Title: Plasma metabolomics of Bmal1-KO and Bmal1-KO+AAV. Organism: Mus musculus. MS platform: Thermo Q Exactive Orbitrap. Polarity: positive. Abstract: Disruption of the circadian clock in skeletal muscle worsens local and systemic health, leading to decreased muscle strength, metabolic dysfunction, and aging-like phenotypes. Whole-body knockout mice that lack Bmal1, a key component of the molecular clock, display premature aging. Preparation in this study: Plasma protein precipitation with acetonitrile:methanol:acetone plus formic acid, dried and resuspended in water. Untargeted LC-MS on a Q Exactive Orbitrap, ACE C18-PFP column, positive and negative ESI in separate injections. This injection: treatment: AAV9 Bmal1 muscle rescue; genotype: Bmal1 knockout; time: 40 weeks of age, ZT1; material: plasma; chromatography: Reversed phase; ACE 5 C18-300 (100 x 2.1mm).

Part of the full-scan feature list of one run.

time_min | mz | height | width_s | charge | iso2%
0.78 | 109.028 | 4.2e6 | 2 | 1 | -
0.78 | 88.040 | 1.9e6 | 2 | - | -
0.78 | 102.055 | 1.8e6 | 2 | 1 | -
0.78 | 198.097 | 1.5e6 | 2 | - | -
0.78 | 205.067 | 1.4e6 | 3 | - | -
0.78 | 84.045 | 1.3e6 | 2 | 1 | -
0.78 | 170.092 | 3.5e7 | 2 | 1 | -
0.78 | 145.049 | 2.5e7 | 2 | 1 | -
0.78 | 127.039 | 2.4e7 | 2 | 1 | -
0.78 | 163.060 | 6.2e6 | 2 | 1 | -
0.78 | 144.065 | 5.5e6 | 2 | 1 | -
0.78 | 132.065 | 4.8e6 | 2 | 1 | -
0.78 | 99.044 | 1.5e6 | 1 | - | -
0.78 | 325.112 | 1.7e7 | 2 | 1 | 3
0.78 | 124.087 | 1.1e6 | 2 | - | -
0.79 | 385.119 | 2.2e6 | 3 | 1 | -
0.79 | 223.092 | 1.0e7 | 1 | 1 | -
0.79 | 241.102 | 6.1e6 | 1 | - | -
0.79 | 131.081 | 1.9e6 | 3 | - | -
0.80 | 391.101 | 3.0e6 | 2 | 1 | -
0.80 | 407.074 | 1.5e6 | 2 | 1 | 6
0.80 | 361.121 | 1.5e6 | 2 | 1 | -
0.80 | 258.109 | 7.4e6 | 3 | 1 | -
0.80 | 181.058 | 7.1e6 | 2 | 1 | -
0.80 | 96.922 | 4.6e6 | 3 | - | -
0.80 | 263.084 | 3.7e6 | 2 | - | -
0.80 | 170.854 | 2.2e6 | 2 | - | -
0.80 | 197.032 | 2.2e6 | 2 | - | -
0.80 | 299.170 | 1.5e6 | 2 | 1 | -
0.80 | 154.880 | 1.5e6 | 2 | - | -
0.81 | 280.091 | 5.7e7 | 2 | 1 | 1
0.81 | 112.896 | 9.1e6 | 3 | - | -
0.81 | 114.893 | 4.7e6 | 3 | - | -
0.81 | 214.836 | 1.9e6 | 2 | - | -
0.81 | 212.838 | 1.8e6 | 2 | - | -
0.81 | 172.851 | 1.6e6 | 2 | - | -
0.81 | 121.072 | 6.1e7 | 2 | 1 | -
0.81 | 296.065 | 2.7e7 | 3 | 1 | 7
0.81 | 245.074 | 2.0e6 | 2 | 1 | -
0.81 | 227.063 | 6.5e6 | 4 | 1 | -
0.81 | 148.060 | 3.1e6 | 3 | - | -
0.81 | 243.037 | 2.5e6 | 4 | - | -
0.82 | 122.027 | 1.9e6 | 3 | - | -
0.82 | 338.049 | 1.3e6 | 2 | - | -
0.82 | 198.085 | 2.5e7 | 2 | 1 | 1
0.82 | 265.019 | 1.5e6 | 3 | 1 | 7
0.82 | 120.102 | 1.4e6 | 2 | 1 | -
0.82 | 188.034 | 1.1e6 | 2 | - | -
0.82 | 83.022 | 3.0e7 | 2 | 1 | -
0.82 | 104.071 | 4.5e6 | 3 | 1 | -
0.82 | 225.034 | 2.2e6 | 2 | 1 | -
0.82 | 249.045 | 1.5e6 | 3 | 1 | -
0.82 | 261.047 | 1.1e6 | 3 | 1 | -
0.82 | 241.007 | 1.1e6 | 2 | - | -
0.83 | 214.058 | 2.0e7 | 2 | 1 | 7
0.83 | 98.996 | 1.5e6 | 2 | - | -
0.83 | 159.076 | 1.2e7 | 4 | 1 | -
0.83 | 236.040 | 3.0e6 | 2 | 1 | 9
0.83 | 220.066 | 2.9e6 | 2 | 1 | -
0.83 | 118.061 | 1.8e6 | 2 | - | -
0.84 | 176.102 | 2.1e7 | 3 | 1 | -
0.84 | 166.053 | 1.6e6 | 3 | 1 | 6
0.84 | 156.042 | 3.2e7 | 1 | 1 | 8
0.84 | 140.068 | 2.3e7 | 1 | 1 | -
0.84 | 115.037 | 1.6e7 | 2 | 1 | 1
0.84 | 205.081 | 9.5e6 | 3 | 1 | 1
0.86 | 257.146 | 2.2e7 | 1 | 1 | 1
0.86 | 235.164 | 8.8e6 | 1 | 1 | 1
0.86 | 273.120 | 5.5e6 | 1 | 1 | 7
0.86 | 173.092 | 4.5e7 | 2 | 1 | 1
0.86 | 195.073 | 7.7e6 | 2 | 1 | -
0.86 | 145.097 | 4.4e6 | 2 | 1 | -
0.86 | 211.047 | 2.2e6 | 2 | 1 | 8
0.86 | 276.947 | 1.8e6 | 3 | - | -
0.86 | 260.973 | 1.3e6 | 3 | - | -
0.86 | 233.029 | 1.3e6 | 3 | 1 | -
0.86 | 217.055 | 1.2e6 | 3 | 1 | -
0.86 | 181.033 | 2.7e7 | 2 | 1 | 1
0.86 | 203.015 | 8.3e6 | 2 | 1 | 1
0.86 | 218.988 | 4.5e6 | 2 | 1 | 6
0.86 | 197.007 | 4.3e6 | 2 | - | -
0.87 | 118.086 | 2.1e8 | 2 | 1 | -
0.87 | 159.051 | 1.0e7 | 2 | 1 | 1
0.87 | 238.991 | 1.6e6 | 2 | - | -
0.87 | 254.965 | 1.3e6 | 2 | - | -
0.87 | 161.092 | 5.7e6 | 2 | - | -
0.87 | 116.046 | 2.8e6 | 2 | 1 | 29
0.88 | 221.185 | 3.3e7 | 2 | 1 | 1
0.88 | 285.068 | 1.5e6 | 4 | - | -
0.89 | 104.107 | 1.1e8 | 3 | 1 | -
0.89 | 187.057 | 5.4e7 | 2 | 1 | 1
0.89 | 203.032 | 5.2e6 | 3 | 1 | 7
0.89 | 263.086 | 4.2e6 | 4 | 1 | 2
0.89 | 367.120 | 1.5e6 | 3 | - | -
0.89 | 129.054 | 3.3e6 | 3 | 1 | -
0.89 | 243.183 | 1.4e6 | 2 | 1 | 30
0.91 | 116.071 | 1.8e8 | 2 | 1 | -
0.91 | 70.066 | 2.8e6 | 2 | 1 | -
0.91 | 138.052 | 2.3e6 | 2 | - | -
0.93 | 129.066 | 3.1e6 | 3 | 1 | -
